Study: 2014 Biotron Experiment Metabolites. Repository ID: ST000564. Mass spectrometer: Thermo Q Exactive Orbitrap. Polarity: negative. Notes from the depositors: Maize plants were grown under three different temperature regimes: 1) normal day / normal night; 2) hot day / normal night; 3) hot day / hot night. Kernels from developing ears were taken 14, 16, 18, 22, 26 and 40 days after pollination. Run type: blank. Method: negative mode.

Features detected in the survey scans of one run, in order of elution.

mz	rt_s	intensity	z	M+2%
133.0142	37	3.5e4	-	-
91.0126	37	3.0e4	-	-
316.9057	37	2.6e4	-	-
334.8772	37	2.2e4	-	-
196.9408	38	1.2e5	-	-
146.9466	38	8.8e4	-	-
118.9985	38	7.7e4	-	-
88.9783	38	3.7e4	-	-
352.9045	38	2.3e4	-	-
195.9242	38	1.8e4	-	-
176.9358	38	1.8e5	-	-
199.9356	38	8.2e4	-	-
157.9786	38	3.2e4	-	-
229.9157	38	2.4e4	-	-
157.0115	38	2.1e4	-	-
142.9960	38	1.9e4	-	-
398.7952	38	1.8e4	-	-
171.9103	38	1.6e4	-	-
334.9107	38	1.1e5	-	-
248.9183	38	8.4e4	-	-
242.9057	38	3.1e4	-	-
208.9466	39	6.9e4	-	-
117.9286	39	4.1e4	-	-
78.9585	39	3.6e4	-	-
184.9701	39	1.8e4	-	-
313.9459	39	1.8e4	-	-
174.9339	39	5.0e4	-	-
142.9749	40	2.7e4	-	-
312.9168	40	2.0e4	-	-
156.9626	40	1.7e5	1	17
148.9494	40	1.0e5	1	43
232.9314	40	4.0e4	-	-
210.9497	40	4.0e4	-	-
218.9344	40	2.5e4	-	-
284.9240	40	2.4e4	-	-
134.9935	40	2.2e4	-	-
170.8331	40	2.2e4	-	-
246.9582	40	2.0e4	-	-
290.9221	40	1.7e4	-	-
232.9742	40	1.5e4	-	-
278.9368	40	1.5e4	-	-
130.9836	41	1.9e5	1	14
294.9532	41	1.7e5	1	15
290.9478	41	6.9e4	1	-
200.9527	41	5.0e4	-	-
216.9368	41	4.9e4	-	-
228.9638	41	4.8e4	-	-
356.9233	41	4.7e4	-	-
292.9376	41	3.4e4	-	-
272.9586	41	3.2e4	-	-
300.9192	41	2.1e4	-	-
286.9210	41	2.1e4	-	-
354.9074	41	2.0e4	-	-
268.9402	41	2.0e4	-	-
430.9279	41	2.0e4	-	-
288.9366	41	9.6e4	1	-
224.9503	41	8.0e4	-	-
362.9411	41	6.6e4	-	-
227.9663	41	6.4e4	1	-
198.9227	41	3.6e4	-	-
330.9234	41	3.2e4	-	-
440.8859	41	3.1e4	-	-
222.9348	41	2.7e4	-	-
402.9250	41	2.2e4	-	-
418.9023	41	4.9e4	-	-
112.9822	41	4.4e4	-	-
336.9413	41	3.2e4	-	-
156.9295	41	2.5e4	-	-
200.9194	41	2.1e4	-	-
257.9189	41	1.7e4	-	-
268.9523	42	7.4e4	-	-
154.9327	42	3.9e4	-	-
202.9691	42	2.3e4	-	-
106.0408	42	1.6e4	-	-
180.9234	42	5.8e4	-	-
358.9217	42	2.4e4	-	-
292.9505	42	1.9e4	-	-
182.9210	43	4.4e4	-	-
168.9055	43	3.5e4	-	-
254.9166	43	3.3e4	-	-
317.9512	43	2.8e4	-	-
382.9194	43	2.5e4	-	-
224.9627	44	1.2e5	-	-
114.9898	44	8.9e4	-	-
452.9227	44	8.4e4	1	-
290.9342	44	5.7e4	-	-
112.9724	44	4.0e4	-	-
113.0174	44	3.1e4	-	-
536.8973	44	2.2e4	-	-
250.9646	44	2.0e4	-	-
390.9006	44	1.5e4	-	-
113.9887	44	2.0e5	-	-
384.9348	44	2.0e5	1	-
312.9420	44	1.9e5	-	-
314.9322	44	1.0e5	-	-
424.9194	44	7.3e4	-	-
520.9099	44	4.1e4	-	-
334.9239	44	2.9e4	-	-
114.9361	44	2.1e4	-	-
588.8967	44	2.1e4	-	-
112.9599	44	1.8e4	-	-
166.9077	44	6.0e4	-	-
123.9019	44	3.1e4	-	-
112.9542	44	3.0e4	-	-
125.9002	44	1.6e4	-	-
114.9897	45	9.5e4	-	-
128.9597	45	3.7e4	-	-
128.9805	45	5.5e4	-	-
144.9772	45	1.6e4	-	-
84.9902	46	1.4e5	-	-
148.9545	46	3.4e4	-	-
97.0039	46	1.8e4	-	-
140.9861	46	1.7e4	-	-
113.0108	46	1.5e4	-	-
172.9700	47	1.9e4	-	-
155.0134	48	2.6e4	-	-
134.9905	48	6.7e4	-	-
201.9682	48	5.7e4	-	-
178.9973	48	3.5e4	-	-
203.9832	48	3.0e4	-	-
264.9079	48	2.4e4	-	-
133.9941	48	2.4e4	-	-
186.0015	48	2.1e4	-	-
302.8984	48	2.0e4	-	-
202.9977	49	1.9e5	-	-
203.9972	49	1.7e5	-	-
202.0015	49	1.5e5	-	-
179.0144	49	1.3e5	-	-
204.9797	49	1.1e5	-	-
178.0182	49	9.6e4	-	-
129.9757	49	9.5e4	-	-
104.0205	49	9.2e4	-	-
205.0137	49	8.3e4	-	-
177.0016	49	8.0e4	-	-
204.0172	49	7.6e4	-	-
151.0226	49	6.5e4	-	-
153.0155	49	5.8e4	-	-
160.8417	49	5.1e4	-	-
196.9851	49	4.9e4	-	-
162.8389	49	4.7e4	-	-
152.0190	49	3.9e4	-	-
170.9860	49	3.2e4	-	-
223.0214	49	3.1e4	-	-
246.0087	49	2.9e4	-	-
177.0219	49	2.7e4	-	-
146.9654	49	2.7e4	-	-
138.9875	49	2.6e4	-	-
222.0252	49	2.6e4	-	-
247.0050	49	2.5e4	-	-
135.0077	49	2.4e4	-	-
133.0091	49	2.1e4	-	-
178.0009	49	1.5e4	-	-
164.8359	49	1.5e4	-	-
107.0128	49	1.5e4	-	-
132.9949	49	1.1e5	-	-
114.9842	49	4.2e4	-	-
109.0084	49	4.2e4	-	-
131.9986	49	3.2e4	-	-
150.0260	49	2.7e4	-	-
181.0102	49	1.6e4	-	-
232.9742	49	5.6e4	-	-
176.0053	49	4.1e4	-	-
284.9171	49	3.6e4	-	-
242.9058	49	2.8e4	-	-
108.0119	49	2.1e4	-	-
231.9780	49	2.0e4	-	-
160.9178	49	1.9e4	-	-
332.8953	49	1.8e4	-	-
236.9155	49	1.6e4	-	-
170.9214	50	4.0e4	-	-
191.9462	50	2.3e4	-	-
386.8565	50	1.6e4	-	-
146.9610	50	1.8e5	-	-
240.9102	50	4.2e4	-	-
178.8838	50	2.2e4	-	-
222.9472	50	2.6e4	-	-
89.0096	50	2.2e4	-	-
208.9373	50	2.1e4	-	-
262.9353	51	7.3e4	-	-
152.9585	51	7.0e4	-	-
186.9647	51	4.9e4	-	-
324.8877	51	3.3e4	-	-
134.9935	51	2.0e4	-	-
320.9239	51	1.9e4	-	-
330.9224	51	1.9e4	-	-
322.8716	51	1.8e4	-	-
352.9046	51	1.7e4	-	-
232.9023	51	9.0e4	-	-
196.9206	51	8.5e4	-	-
322.8976	51	4.5e4	-	-
344.8795	51	4.0e4	-	-
202.9410	51	2.7e4	-	-
133.0142	51	2.2e4	-	-
229.9157	51	2.2e4	-	-
208.9465	51	5.6e4	-	-
276.9338	51	1.9e4	-	-
192.9708	51	1.9e4	-	-
117.9861	51	1.6e4	-	-
118.9985	52	2.0e5	-	-
320.8856	52	9.5e4	-	-
